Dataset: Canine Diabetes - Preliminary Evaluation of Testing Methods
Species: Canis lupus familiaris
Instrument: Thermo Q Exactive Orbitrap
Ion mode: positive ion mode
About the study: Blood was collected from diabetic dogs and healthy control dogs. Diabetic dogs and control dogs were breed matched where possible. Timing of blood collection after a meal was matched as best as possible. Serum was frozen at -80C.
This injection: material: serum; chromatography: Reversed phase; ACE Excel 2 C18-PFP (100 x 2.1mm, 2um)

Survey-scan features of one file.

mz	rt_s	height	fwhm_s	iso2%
224.112	44	2.1e5	2	-
116.052	44	1.9e5	2	-
186.076	44	1.7e5	2	-
157.170	44	1.5e6	2	-
271.121	44	2.6e5	2	-
183.086	44	1.9e5	2	-
117.054	44	9.2e5	3	-
157.133	44	2.2e5	1	-
91.039	44	2.0e5	1	-
289.091	44	1.9e5	2	-
293.144	44	1.8e5	1	-
174.019	44	1.1e6	2	-
199.100	44	4.0e5	3	-
357.106	44	2.8e5	1	-
210.086	44	2.2e5	2	-
154.047	44	1.4e6	2	-
390.104	44	8.7e5	1	-
86.060	44	2.9e5	6	-
263.072	44	2.5e5	2	-
229.049	44	2.4e5	1	-
186.054	44	2.3e5	1	-
407.074	44	2.3e5	1	-
296.065	45	5.1e5	2	-
177.123	45	5.2e5	2	-
468.140	45	5.0e5	1	-
263.084	45	4.7e5	2	-
446.158	45	2.8e5	1	-
159.113	45	2.2e5	1	-
245.074	45	1.4e6	2	-
334.104	45	2.0e5	1	-
263.111	45	7.4e5	2	-
154.133	45	7.2e5	2	-
309.128	45	3.3e5	3	-
190.131	45	3.1e5	2	-
175.082	45	2.5e5	2	-
102.066	45	3.7e5	3	-
204.008	45	1.0e6	2	-
150.112	45	1.0e6	1	-
262.015	45	1.0e6	2	-
220.105	45	7.8e5	2	-
